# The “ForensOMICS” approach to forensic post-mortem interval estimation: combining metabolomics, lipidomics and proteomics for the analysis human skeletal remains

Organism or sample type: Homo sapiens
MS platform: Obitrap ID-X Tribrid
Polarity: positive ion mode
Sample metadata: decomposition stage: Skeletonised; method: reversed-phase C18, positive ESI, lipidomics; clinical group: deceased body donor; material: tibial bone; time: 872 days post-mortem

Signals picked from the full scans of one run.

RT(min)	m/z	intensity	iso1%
5.79	837.0898	8.1e5	-
5.79	1000.7382	7.0e5	-
5.79	779.6220	6.5e5	-
5.79	871.6682	6.2e5	-
5.79	817.5783	5.8e5	-
5.81	510.0334	7.3e5	-
5.81	537.6767	5.9e5	-
5.82	761.5913	1.0e6	77
5.82	539.3842	1.0e6	-
5.83	534.3872	1.1e6	-
5.83	583.7446	5.8e5	-
5.83	363.3109	5.7e5	-
5.89	794.6133	2.7e6	-
5.89	1124.8231	2.3e6	-
5.89	843.5853	2.3e6	-
5.89	880.1128	2.3e6	-
5.89	822.0717	2.0e6	65
5.89	832.6330	1.9e6	-
5.89	1052.7648	1.9e6	-
5.89	901.6250	1.8e6	80
5.89	858.6024	1.8e6	-
5.89	788.6101	1.8e6	38
5.89	770.6127	1.7e6	-
5.89	772.6156	1.7e6	-
5.89	701.5590	1.7e6	20
5.89	854.6696	1.6e6	-
5.89	1169.8522	1.5e6	-
5.89	945.6522	1.5e6	-
5.89	923.6374	1.4e6	78
5.89	688.5203	1.4e6	-
5.89	496.4213	1.2e6	-
5.89	728.5883	1.2e6	-
5.89	732.5466	1.1e6	-
5.89	866.0973	1.1e6	-
5.89	856.6842	1.1e6	65
5.89	1097.7948	1.1e6	-
5.89	921.6886	1.1e6	-
5.89	629.4732	1.1e6	52
5.89	568.7346	1.1e6	-
5.89	540.4470	1.0e6	-
5.89	787.6081	1.0e6	-
5.89	809.6316	9.4e5	-
5.89	829.6582	9.4e5	-
5.89	703.5387	9.0e5	-
5.89	408.3689	8.9e5	-
5.89	378.3586	8.9e5	-
5.89	968.1655	8.6e5	-
5.89	1012.7637	8.2e5	-
5.89	944.7336	8.2e5	-
5.89	775.4837	7.4e5	-
5.89	656.5303	7.4e5	-
5.89	510.4365	7.4e5	-
5.89	589.4826	7.4e5	-
5.89	601.4704	7.4e5	-
5.89	805.6374	7.0e5	-
5.89	731.9601	6.8e5	-
5.89	709.9466	6.8e5	-
5.89	753.4712	6.7e5	92
5.89	792.6345	6.6e5	-
5.89	666.4664	6.4e5	-
5.89	637.1146	6.4e5	-
5.89	1011.7504	6.0e5	-
5.89	786.6042	6.0e5	-
5.89	910.1238	5.9e5	-
5.89	585.4423	5.7e5	-
5.89	539.7184	5.7e5	-
5.89	621.3931	5.6e5	-
5.90	607.4930	2.6e6	40
5.90	1140.8179	1.2e6	-
5.90	777.5847	8.1e5	-
5.90	508.3259	6.5e5	-
5.93	828.6540	1.4e6	-
5.94	657.5855	8.3e5	-
5.98	656.5820	1.9e6	-
5.98	655.4908	1.3e6	-
5.99	575.5031	1.1e6	-
5.99	855.6733	9.5e5	-
5.99	650.5353	7.5e5	42
6.04	682.5977	2.8e6	39
6.04	658.5614	6.2e5	-
6.04	602.5226	6.0e5	-
6.04	510.0335	5.9e5	-
6.07	552.3519	5.6e5	76
6.08	746.5622	2.3e6	-
6.08	876.6594	2.1e6	53
6.08	1096.7919	2.0e6	-
6.08	1184.8439	1.9e6	-
6.08	790.5879	1.7e6	-
6.08	852.6544	1.7e6	-
6.08	1053.7685	1.5e6	-
6.08	1141.8212	1.4e6	-
6.08	834.6119	1.1e6	-
6.08	703.5387	1.1e6	-
6.08	953.6669	9.8e5	-
6.08	1024.6763	9.3e5	61
6.08	997.6948	9.2e5	-
6.08	869.6891	6.4e5	-
6.08	815.5988	6.1e5	-
6.08	915.6911	5.9e5	-
6.09	959.7190	1.1e6	-
6.10	754.6181	8.6e5	-
6.11	1020.7695	1.3e6	-
6.11	628.4995	9.5e5	-
6.11	422.3848	8.4e5	-
6.11	924.6413	7.7e5	-
6.11	621.3927	6.6e5	-
6.11	466.4109	6.3e5	-
6.11	646.9701	6.1e5	-
6.11	452.3589	5.7e5	-
6.13	906.7008	2.3e6	-
6.13	1002.7570	2.0e6	-
6.13	838.6751	2.0e6	69
6.13	1008.8042	1.9e6	-
6.13	882.6996	1.7e6	-
6.13	808.6285	1.7e6	-
6.13	844.0844	1.7e6	-
6.13	910.7306	1.6e6	-
6.13	902.6282	1.4e6	-
6.13	483.4092	1.4e6	-
6.13	924.7110	1.4e6	-
6.13	866.0973	1.3e6	-
6.13	782.6493	1.3e6	-
6.13	800.6230	1.3e6	-
6.13	927.7302	1.2e6	-
6.13	989.7806	1.2e6	-
6.13	888.1105	1.1e6	-
6.13	583.4105	1.0e6	-
6.13	853.6576	9.4e5	-
6.13	731.4586	9.2e5	60
6.13	783.6164	8.5e5	-
6.13	747.5658	8.4e5	-
6.13	968.1656	8.3e5	-
6.13	713.0099	8.2e5	-
6.13	673.5803	8.1e5	-
6.13	766.6188	7.4e5	-
6.13	802.5873	7.0e5	-
6.13	753.9733	7.0e5	-
6.13	752.6026	6.9e5	-
6.13	795.6535	6.8e5	-
6.13	687.9341	6.8e5	-
6.13	594.9464	6.6e5	-
6.13	649.5014	6.1e5	-
6.13	537.6767	5.9e5	-
6.13	717.5222	5.7e5	-
6.14	645.5493	9.7e5	-
6.14	1001.7277	8.0e5	-
6.14	523.0012	6.1e5	-
6.17	644.5459	2.9e6	-
6.17	836.6596	2.7e6	-
6.17	1008.7382	2.6e6	-
6.17	1004.7732	2.5e6	-
6.17	644.4943	2.4e6	-
6.17	1052.7653	2.2e6	-
6.17	861.6676	2.2e6	-
6.17	964.7124	2.2e6	-
6.17	1169.8527	2.2e6	-
6.17	901.6251	2.1e6	-
6.17	1140.8174	2.1e6	-
6.17	920.6862	2.0e6	-
6.17	876.6919	1.9e6	68
6.17	858.6018	1.8e6	-
6.17	688.5202	1.8e6	-
6.17	924.1388	1.8e6	-
6.17	795.6166	1.6e6	-
6.17	926.7257	1.5e6	-
6.17	672.5758	1.4e6	-
6.17	817.6449	1.4e6	-
6.17	1185.8476	1.2e6	-
6.17	1009.8090	1.2e6	-
6.17	955.6827	1.2e6	-
6.17	975.7224	1.2e6	-
6.17	1038.7774	1.1e6	-
6.17	568.4008	1.1e6	-
6.17	973.6946	1.1e6	-
6.17	513.4192	1.0e6	-
6.17	801.6255	1.0e6	-
6.17	913.6729	1.0e6	-
6.17	792.6344	9.6e5	-
6.17	612.7609	8.3e5	-
6.17	820.6667	8.1e5	-
6.17	866.7061	7.8e5	-
6.17	967.7981	7.5e5	-
6.17	867.7091	7.3e5	-
6.17	656.5307	7.1e5	-
6.17	993.8136	6.9e5	-
6.17	853.6146	6.6e5	-
6.17	666.1310	6.5e5	-
6.17	768.6339	6.1e5	-
6.17	596.5093	6.0e5	-
6.17	859.1030	5.9e5	-
6.17	946.7694	5.8e5	-
6.17	514.3908	5.6e5	-
6.19	946.1527	1.2e6	-
6.19	775.4845	9.4e5	-
6.19	833.6372	9.0e5	-
6.20	548.3934	1.9e6	-
6.21	822.0717	2.5e6	-
6.21	712.5080	2.4e6	-
6.21	849.6627	2.3e6	-
6.21	909.7198	2.1e6	-
6.21	698.5926	2.0e6	47
6.21	864.6900	1.8e6	-
6.21	991.7985	1.7e6	-
6.21	803.5996	1.7e6	60
6.21	958.7335	1.6e6	-
6.21	800.5617	1.6e6	-
6.21	837.6628	1.5e6	-
6.21	1009.7402	1.4e6	-
6.21	801.5838	1.4e6	-
6.21	865.5960	1.4e6	-
6.21	540.4471	1.2e6	-
6.21	763.6073	1.1e6	-
6.21	672.4896	9.6e5	-
6.21	469.3612	8.5e5	-
6.21	825.5848	7.7e5	-
6.21	600.5194	7.4e5	-
6.21	675.5165	7.3e5	-
6.21	910.1232	7.3e5	-
6.21	884.7139	7.1e5	-
6.21	930.7034	6.9e5	-
6.21	793.6373	6.8e5	-
6.21	924.2689	6.7e5	-
6.21	925.2690	6.6e5	-
6.21	841.6950	6.6e5	-
6.21	1030.7880	6.2e5	-
6.21	801.0631	6.1e5	-
6.21	857.6881	5.8e5	-
6.21	627.1019	5.7e5	-
6.27	908.7165	2.4e6	-
6.27	820.6292	2.3e6	60
6.27	990.7943	2.3e6	-
6.27	985.7323	1.6e6	52
6.27	827.5989	1.5e6	-
6.27	986.7552	1.3e6	-
6.27	789.6201	1.2e6	59
6.27	771.6153	9.0e5	-
6.27	593.5131	8.0e5	-
6.27	629.5542	7.9e5	-
6.27	643.4060	7.9e5	-
6.27	900.7094	7.9e5	-
6.27	508.3257	7.6e5	-
6.27	1018.7536	6.9e5	-
6.27	791.5960	6.1e5	-
6.28	780.6342	2.6e6	-
6.28	1006.7890	2.5e6	67
6.28	862.6746	2.3e6	64
6.28	1022.7842	1.6e6	-
6.28	920.6864	1.6e6	-
6.28	868.6858	1.4e6	51
6.28	1005.7772	1.4e6	-
6.28	861.6668	1.3e6	-
6.28	924.1393	1.2e6	-
6.28	1009.7412	1.2e6	-
6.28	782.6130	1.2e6	-
6.28	891.7096	8.3e5	-
6.28	904.5898	8.3e5	-
6.28	1021.7731	8.2e5	-
6.28	827.6408	7.2e5	-
6.28	818.6491	6.7e5	-
6.28	946.7688	6.5e5	-
6.28	785.5904	5.9e5	-
6.28	967.7984	5.7e5	-
6.28	506.3930	5.7e5	-
6.28	729.5926	7.0e5	-
6.29	576.5067	1.3e6	-
6.29	829.6140	1.1e6	54
6.29	999.7088	1.0e6	-
6.29	814.6755	8.7e5	-
6.29	690.9964	6.9e5	-
6.29	554.3934	6.4e5	-
6.30	802.6380	1.4e6	43
6.30	830.6678	8.8e5	-
6.30	534.3870	8.3e5	-
6.32	575.5032	2.9e6	-
6.32	628.5504	2.2e6	-
6.32	591.4984	1.3e6	49
6.32	631.4906	1.1e6	-
6.32	607.7637	1.1e6	-
6.32	1023.7887	1.1e6	-
6.32	447.3837	1.0e6	-
6.32	822.5730	8.8e5	-
6.32	735.0227	8.3e5	-
6.32	536.4038	7.2e5	-
6.32	837.0899	6.4e5	-
6.32	912.7426	5.7e5	-
6.33	995.7571	2.9e6	-
6.33	619.5295	2.7e6	50
6.33	810.6442	2.6e6	69
6.33	626.5353	2.6e6	52
6.33	808.6654	2.5e6	42
6.33	880.6857	2.3e6	66
6.33	609.5088	2.0e6	54
6.33	988.7758	2.0e6	-
6.33	842.6688	1.9e6	51
6.33	659.5178	1.7e6	-
6.33	728.5886	1.6e6	-
6.33	834.6821	1.5e6	60
6.33	786.6430	1.4e6	62
6.33	749.0383	1.4e6	-
6.33	424.3640	1.3e6	-
6.33	781.6376	1.2e6	-
6.33	992.8080	1.2e6	43
6.33	771.0513	1.1e6	-
6.33	622.4398	9.9e5	-
6.33	828.6029	9.0e5	-
6.33	840.6911	8.8e5	-
6.33	775.6078	7.7e5	-
6.33	838.6379	7.5e5	-
6.33	731.9597	7.2e5	-
6.33	601.4705	6.9e5	-
6.33	919.7399	6.9e5	-
6.33	439.3827	6.7e5	-
6.33	466.4108	6.3e5	-
6.33	889.6941	6.0e5	-
6.33	627.4363	6.0e5	-
6.33	885.6412	5.8e5	-
6.33	380.3380	5.7e5	-
6.35	819.5950	6.2e5	-
6.38	862.6242	2.4e6	50
6.38	601.5192	2.1e6	44
6.38	660.5232	6.9e5	-
6.41	1077.3401	7.5e5	98
6.42	793.5442	1.4e6	37
6.42	637.1137	7.2e5	-
6.42	726.0585	7.0e5	-
6.43	704.5175	1.6e6	-
6.43	371.2651	1.0e6	49
6.43	703.7974	9.6e5	-
6.43	722.5482	8.6e5	136
6.43	787.5267	7.3e5	54
6.46	635.5244	2.4e6	41
6.46	1184.8435	1.7e6	-
6.46	617.5136	1.4e6	41
6.46	902.6276	1.3e6	-
6.46	1082.8030	8.8e5	-
6.46	986.7425	8.3e5	-
6.46	753.4715	7.8e5	-
6.46	956.7198	7.4e5	-
6.46	721.5849	7.1e5	-
6.46	1000.7425	6.8e5	94
6.46	909.6235	6.6e5	-
6.46	974.7800	6.0e5	-
6.47	657.5062	1.1e6	-
6.47	685.5654	7.4e5	-
6.47	754.5352	7.2e5	-
6.47	752.6036	6.1e5	-
6.50	734.5597	2.2e6	-
6.50	763.6074	1.8e6	63
6.50	981.6988	1.2e6	-
6.50	735.6128	6.8e5	-
6.50	575.5033	6.7e5	-
6.50	1014.7808	5.8e5	-
6.50	845.6111	5.8e5	-
6.51	803.5995	1.7e6	-
6.52	1022.7832	1.3e6	-
6.52	907.7043	1.1e6	-
6.53	784.6285	1.8e6	-
6.53	982.7032	7.1e5	-
6.53	1038.8187	6.2e5	-
6.53	805.6375	5.9e5	-
6.54	824.6962	7.1e5	-
6.54	828.6842	5.9e5	-
6.55	797.6697	9.3e5	-
6.55	408.3690	6.6e5	-
6.56	612.4265	5.7e5	-
6.57	789.6216	2.1e6	-
6.57	1194.8173	1.9e6	84
6.57	731.5971	1.2e6	-
6.59	829.6152	2.1e6	41
6.59	626.5351	1.4e6	58
6.59	1170.8571	1.1e6	-
6.59	609.5085	7.7e5	-
6.59	1023.7853	6.7e5	-
6.59	835.6846	6.6e5	-
6.59	1038.7757	6.3e5	-
6.60	790.6252	1.2e6	-
6.63	596.5094	6.2e5	-
6.64	806.6496	2.8e6	50
6.64	838.6749	2.6e6	-
6.64	505.3902	2.5e6	79
6.64	989.7818	2.5e6	-
6.64	668.4823	2.5e6	-
6.64	812.6594	2.4e6	62
6.64	977.7445	2.3e6	-
6.64	734.5210	2.2e6	-
6.64	924.1394	2.1e6	-
6.64	533.7178	2.0e6	-
6.64	788.6091	2.0e6	-
6.64	607.0950	1.9e6	-
6.64	602.4425	1.8e6	-
6.64	778.6189	1.8e6	52
6.64	1005.7779	1.7e6	-
6.64	966.7117	1.7e6	-
6.64	688.5204	1.6e6	-
6.64	987.7570	1.5e6	-
6.64	568.4005	1.5e6	-
6.64	563.7374	1.4e6	-
6.64	524.3744	1.4e6	-
6.64	834.6810	1.3e6	-
6.64	638.9727	1.3e6	-
